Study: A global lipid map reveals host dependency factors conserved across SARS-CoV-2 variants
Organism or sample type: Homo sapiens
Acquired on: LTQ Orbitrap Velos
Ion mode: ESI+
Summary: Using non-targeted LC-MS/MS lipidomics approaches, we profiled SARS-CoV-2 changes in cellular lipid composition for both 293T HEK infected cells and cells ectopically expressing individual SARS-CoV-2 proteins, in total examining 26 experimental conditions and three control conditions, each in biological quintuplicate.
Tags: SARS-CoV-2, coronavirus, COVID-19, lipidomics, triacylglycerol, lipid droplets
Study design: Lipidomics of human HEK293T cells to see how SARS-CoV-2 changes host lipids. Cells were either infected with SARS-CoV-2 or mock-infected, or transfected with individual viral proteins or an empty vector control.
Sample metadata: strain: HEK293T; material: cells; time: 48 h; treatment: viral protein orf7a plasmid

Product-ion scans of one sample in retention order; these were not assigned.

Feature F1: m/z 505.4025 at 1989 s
strong (>30%): 487.5383 423.1333 488.5558
medium (5-30%): 445.3142 437.1443 447.1051 424.2428 388.4694 355.1735 253.0267 366.0366 461.3461 343.3339 469.4182 377.9346 419.1484 470.3190 486.5430 468.4251 341.0468 386.1472 335.2521 407.1085 379.4301 433.1744 449.5246 151.0605 254.9839 269.2600 191.1708 347.3205 462.4286 446.2965 329.2292 137.9893 265.2490

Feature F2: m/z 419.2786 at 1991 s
strong (>30%): 269.0175 255.0292
medium (5-30%): 337.2722 293.3106 275.1557 149.0758 127.1359 351.1583
weak (<5%): 361.3322 359.2609 303.0686 400.7855 187.0442 402.3560 330.3387 320.3999

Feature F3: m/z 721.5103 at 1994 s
strong (>30%): 661.5218 653.3568 703.6898 597.5274 639.0353 581.2872 605.2010 184.0941 663.4575 437.3077 702.7073 571.1429 365.4088
medium (5-30%): 465.3793 704.6332 577.2951 344.2616 662.5673 587.6846 591.1069 486.2037 395.4365 377.3569 582.1169 677.7690 540.4249 616.9033 366.2529 467.3449 384.3505 583.9131 571.8156 643.6683 629.7788 424.3770 489.3326

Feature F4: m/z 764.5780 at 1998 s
strong (>30%): 746.6940
medium (5-30%): 745.9153 682.3341 663.4155 704.1098 679.5286 695.9474 747.5744 345.2929 705.3196 600.8136 681.6029 683.1340 697.1788 615.0723 716.5943 598.5133 469.2746 673.6442 607.4781 666.4557 706.7692 620.3835 613.9758 701.4991 498.3583 255.0978 575.5701
weak (<5%): 658.4164 623.8059 693.8249 224.0850 581.5656 644.0107 434.1661 249.0974

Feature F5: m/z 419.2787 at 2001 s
strong (>30%): 269.0133 254.9982
medium (5-30%): 337.2487 351.1155 293.2823 401.4233 275.2180 361.3260 359.1690 127.1226 400.3381 149.0812
weak (<5%): 301.3076 303.2371 283.1765 255.7466 375.3933 402.3479

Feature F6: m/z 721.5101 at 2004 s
strong (>30%): 639.5157 661.4617 653.3998 703.6782 571.0721 638.8976 437.2891 652.5813 597.7516 397.3684 581.3380 663.6239 605.3708
medium (5-30%): 465.4094 573.6317 383.2960 184.0579 517.3701 185.1483 635.4384 237.2127 636.5235 563.5195 623.7272 343.3761 649.4485 595.4303 295.2923 364.4173 662.6514 522.2660 537.5997 554.1970 601.4960 647.5269 589.9312

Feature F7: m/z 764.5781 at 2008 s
strong (>30%): 746.5961 745.5818
medium (5-30%): 663.5141 696.7465 508.7566 703.7681 706.3628 614.9445 704.7043 682.1367 596.5815 297.3569 728.4078 568.8068 683.0557 622.9095 425.2341 734.6501 705.5388 600.9337 497.5912 485.2794 285.2067 484.5021 493.4737 747.6337 609.5751 636.4670 185.0060 719.3364 690.5834 707.3128 373.2880 563.4412 547.5967 685.6776

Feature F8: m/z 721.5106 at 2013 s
strong (>30%): 639.1984 652.8824 661.6124 397.2585 636.5425 605.4577 660.7383 364.3691 703.7996 571.1094
medium (5-30%): 581.0714 493.2778 437.2748 420.0936 477.9108 677.7227 579.1626 489.4181 662.7034 622.1657 491.5129 417.3199 578.3548 436.3329 659.5372 445.4244 601.2883 287.1538 647.7335 533.3380 350.1835 577.4063 595.4221 475.4497 704.5883 585.0188

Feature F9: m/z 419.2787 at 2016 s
strong (>30%): 269.0376 255.0066
medium (5-30%): 337.2373 401.4880 149.0509 359.1730 275.2692
weak (<5%): 351.1656 301.2497 400.6634 187.0760 267.9027 361.3521 265.2865 290.2328 254.2108 279.1292 287.3439 333.7998

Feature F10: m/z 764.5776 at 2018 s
strong (>30%): 746.5852 704.2234 745.5925
medium (5-30%): 682.1077 696.1509 620.5216 704.9644 462.6970 716.5487 747.5735 720.5004 696.8998 718.7430 624.9736 648.1340 706.5566 291.1092 734.6584 643.5951 629.0637 663.6246 537.7009 743.6867 519.5923 679.2130 293.2386 563.7376 623.3765 617.7183 579.6795 683.1146 705.7089 605.4976 624.2077 453.9941 722.3978

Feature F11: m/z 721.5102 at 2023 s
strong (>30%): 639.3441 653.1859 703.7390 661.5511 702.8649 465.5107 663.5474
medium (5-30%): 497.5580 633.3754 397.4174 557.3290 437.2958 665.7131 636.3207 595.4547 584.9910 554.3135 586.1038 569.8552 275.2040 646.8226 354.3605 551.6743 527.7073 662.4054 478.5559 533.5132 441.1690 366.3444 621.5745 699.5916 469.2607 581.4324 603.3593 184.1650 615.6277

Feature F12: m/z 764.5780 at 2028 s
strong (>30%): 746.7279 745.8056
medium (5-30%): 682.0738 696.2408 663.7019 493.3919 697.1653 721.9185 705.7341 695.4697 706.7977 704.1078 615.0510 255.0992 535.3007 510.4211 683.1090 662.6993 438.4572 621.9938 629.0703 291.1478 567.6796
weak (<5%): 383.1175 705.1213 512.4789 624.6564 481.4419 409.0443 263.1283 600.3064 507.5042 361.2975 501.2323 674.5203 747.7045

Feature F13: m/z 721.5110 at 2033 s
strong (>30%): 663.7772 639.1618 364.4370 653.5070 652.8295 702.7838 703.7106 557.0678 661.7027 397.4376 540.4435 581.3381 366.6732 582.3225 577.2708 442.2129
medium (5-30%): 635.6989 399.2798 689.8313 605.4634 585.1387 215.2174 699.4163 553.5043 571.2081 371.4522 598.2185 299.3668 704.4960 620.2473 184.1016 580.3876 495.3128 603.7702 289.1089 405.4810

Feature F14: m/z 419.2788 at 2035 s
strong (>30%): 268.9663 254.9517
medium (5-30%): 336.8900 127.0874 275.1806 351.0044 148.9800 401.3955 359.3636
weak (<5%): 268.0158 360.9091 293.1393 301.1979 303.1486 85.0098 352.0317 186.9557 113.1524 179.1964 378.0808 334.0171 238.2165

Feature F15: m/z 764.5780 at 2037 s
strong (>30%): 746.6567 682.3386 745.6287
medium (5-30%): 696.9655 696.2145 681.1282 706.8558 623.3315 601.6697 704.5087 721.6240 663.5139 678.7383 694.7439 614.5986 500.3271 705.3914 624.2878 556.7231 734.5244 729.0023 621.4291 628.2872 717.6443 609.5582 526.5886 561.7589 629.0671 365.3210 273.3341 710.4328
weak (<5%): 735.5835 476.2626 314.1165 703.8503 209.1764
